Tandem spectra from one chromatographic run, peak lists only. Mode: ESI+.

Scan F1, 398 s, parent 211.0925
• 86.073 (146)
• 95.027 (10)
• 97.016 (10)
• 98.035 (73)
• 98.081 (10)
• 99.036 (14)
• 114.061 (33)
• 126.096 (10)
• 135.079 (10)
• 137.031 (10)
• 138.021 (10)
• 138.089 (20)
• 144.963 (10)
• 154.036 (37)
• 166.080 (10)
• 183.103 (90)
• 207.074 (11)
• 211.093 (999)

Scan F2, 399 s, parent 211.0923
• 84.021 (17)
• 86.075 (101)
• 87.078 (13)
• 97.069 (11)
• 97.967 (14)
• 98.035 (42)
• 109.048 (13)
• 110.033 (10)
• 127.056 (14)
• 130.966 (8)
• 139.097 (12)
• 154.035 (39)
• 155.047 (18)
• 155.111 (17)
• 183.107 (43)
• 195.070 (11)
• 195.100 (12)
• 211.093 (999)

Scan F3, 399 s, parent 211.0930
• 86.073 (113)
• 98.037 (56)
• 113.029 (17)
• 114.027 (18)
• 114.063 (45)
• 122.059 (18)
• 127.067 (25)
• 133.072 (19)
• 138.094 (49)
• 154.035 (111)
• 155.115 (34)
• 166.085 (30)
• 168.108 (22)
• 183.115 (54)
• 185.019 (21)
• 194.071 (30)
• 196.043 (18)
• 211.092 (999)

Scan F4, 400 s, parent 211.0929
• 86.073 (155)
• 98.039 (80)
• 104.003 (26)
• 114.060 (39)
• 125.040 (20)
• 126.047 (21)
• 137.026 (26)
• 138.092 (46)
• 152.868 (20)
• 154.038 (61)
• 155.120 (27)
• 183.105 (35)
• 185.121 (25)
• 188.011 (25)
• 188.912 (34)
• 189.004 (27)
• 194.070 (40)
• 211.093 (999)

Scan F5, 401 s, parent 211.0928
• 85.076 (14)
• 86.074 (175)
• 98.035 (98)
• 106.037 (12)
• 114.064 (75)
• 126.052 (21)
• 138.017 (12)
• 138.093 (18)
• 140.015 (14)
• 150.032 (14)
• 150.966 (16)
• 154.037 (45)
• 155.039 (43)
• 155.114 (39)
• 166.081 (26)
• 183.104 (72)
• 184.106 (14)
• 211.093 (999)

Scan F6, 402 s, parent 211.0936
• 86.048 (16)
• 86.073 (193)
• 98.036 (67)
• 98.072 (16)
• 127.055 (14)
• 138.091 (40)
• 140.999 (14)
• 152.077 (16)
• 154.038 (57)
• 155.045 (14)
• 155.112 (15)
• 156.110 (17)
• 178.023 (20)
• 183.105 (46)
• 185.125 (19)
• 194.071 (14)
• 200.030 (14)
• 211.093 (999)

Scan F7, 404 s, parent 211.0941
• 84.927 (15)
• 84.938 (16)
• 86.074 (154)
• 94.045 (26)
• 98.035 (46)
• 110.033 (19)
• 114.066 (44)
• 127.054 (19)
• 138.091 (53)
• 140.111 (19)
• 142.029 (17)
• 145.948 (22)
• 154.038 (74)
• 171.075 (19)
• 183.084 (28)
• 183.109 (45)
• 184.110 (17)
• 211.094 (999)

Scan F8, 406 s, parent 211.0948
• 86.074 (161)
• 98.037 (138)
• 100.053 (17)
• 109.043 (19)
• 114.045 (22)
• 114.061 (25)
• 121.047 (19)
• 138.094 (49)
• 140.115 (21)
• 141.065 (17)
• 147.009 (12)
• 154.040 (48)
• 183.118 (35)
• 194.065 (11)
• 211.094 (999)

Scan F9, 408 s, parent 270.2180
• 110.043 (59)
• 120.050 (57)
• 158.152 (59)
• 160.039 (47)
• 211.096 (62)
• 223.100 (66)
• 252.218 (81)
• 257.079 (96)
• 270.215 (999)

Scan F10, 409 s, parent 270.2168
• 97.041 (41)
• 99.021 (71)
• 115.025 (69)
• 121.057 (51)
• 183.073 (74)
• 189.939 (61)
• 211.100 (53)
• 226.022 (89)
• 270.217 (999)

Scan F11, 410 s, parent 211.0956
• 86.074 (350)
• 98.037 (198)
• 102.928 (25)
• 111.997 (26)
• 114.044 (27)
• 114.063 (61)
• 127.056 (25)
• 138.095 (52)
• 140.102 (21)
• 153.025 (32)
• 154.037 (80)
• 155.038 (13)
• 155.117 (26)
• 183.106 (76)
• 185.116 (26)
• 194.073 (31)
• 209.233 (19)
• 211.095 (999)

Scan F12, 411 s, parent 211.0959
• 84.016 (22)
• 86.076 (198)
• 98.037 (138)
• 114.063 (36)
• 115.070 (20)
• 127.045 (18)
• 138.096 (117)
• 153.033 (32)
• 154.035 (34)
• 155.045 (22)
• 155.119 (33)
• 156.123 (26)
• 164.046 (25)
• 166.084 (19)
• 183.105 (65)
• 184.114 (31)
• 185.129 (27)
• 211.096 (999)

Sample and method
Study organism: Escherichia coli
MS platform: maXis 4G
Material: culture supernatant
Extract: solid-phase extraction, methanol eluate
Medium: tryptic soy broth
Dataset: AMG Bloom Attack
Keywords: bacteria, cultures, bloom
